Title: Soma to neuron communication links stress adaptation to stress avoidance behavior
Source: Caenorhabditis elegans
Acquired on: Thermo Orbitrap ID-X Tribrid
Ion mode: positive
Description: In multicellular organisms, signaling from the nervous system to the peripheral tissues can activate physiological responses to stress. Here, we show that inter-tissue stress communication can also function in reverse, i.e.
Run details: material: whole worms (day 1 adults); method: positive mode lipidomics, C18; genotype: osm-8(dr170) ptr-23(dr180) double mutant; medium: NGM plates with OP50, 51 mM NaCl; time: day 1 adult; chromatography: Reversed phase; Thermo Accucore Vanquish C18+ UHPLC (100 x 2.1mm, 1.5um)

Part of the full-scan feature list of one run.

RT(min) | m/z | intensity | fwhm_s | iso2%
16.69 | 506.3321 | 2.0e5 | 9 | -
16.69 | 466.3008 | 1.8e5 | 24 | -
16.69 | 702.6022 | 1.7e5 | 6 | -
16.72 | 786.6004 | 1.1e6 | 8 | -
16.72 | 565.5664 | 9.1e5 | 6 | -
16.72 | 766.5976 | 9.1e5 | 8 | -
16.72 | 832.6864 | 8.7e5 | 6 | -
16.72 | 610.6243 | 6.1e5 | 6 | -
16.72 | 1024.7322 | 4.9e5 | 8 | -
16.72 | 794.6287 | 4.6e5 | 6 | -
16.72 | 652.6712 | 2.9e5 | 6 | -
16.72 | 352.2328 | 2.6e5 | 11 | -
16.72 | 623.6196 | 2.6e5 | 8 | -
16.74 | 746.6055 | 1.8e6 | 8 | 12
16.74 | 842.6622 | 4.1e5 | 9 | -
16.74 | 776.5794 | 3.5e5 | 9 | -
16.74 | 821.7010 | 3.1e5 | 8 | -
16.74 | 589.5185 | 2.9e5 | 6 | -
16.74 | 782.5669 | 2.4e5 | 6 | -
16.77 | 849.7050 | 1.1e6 | 9 | -
16.77 | 540.5348 | 8.5e5 | 9 | -
16.77 | 822.6418 | 2.1e5 | 8 | -
16.80 | 1492.1668 | 1.2e6 | 6 | 37
16.80 | 732.6323 | 7.5e5 | 8 | -
16.80 | 706.5743 | 7.2e5 | 9 | -
16.80 | 732.6237 | 6.9e5 | 8 | -
16.80 | 1488.1705 | 5.1e5 | 8 | 62
16.80 | 782.6494 | 4.0e5 | 6 | -
16.80 | 833.7102 | 3.8e5 | 9 | 20
16.80 | 845.7186 | 3.2e5 | 6 | -
16.80 | 732.5343 | 2.9e5 | 6 | -
16.80 | 662.5714 | 2.2e5 | 9 | -
16.82 | 754.5714 | 1.3e6 | 11 | -
16.82 | 548.5035 | 5.8e5 | 8 | -
16.82 | 1462.1558 | 3.7e5 | 9 | -
16.82 | 652.5506 | 3.3e5 | 11 | -
16.82 | 733.5501 | 3.1e5 | 6 | -
16.82 | 874.7003 | 3.0e5 | 8 | -
16.82 | 875.7321 | 2.3e5 | 8 | -
16.82 | 591.5702 | 2.2e5 | 8 | -
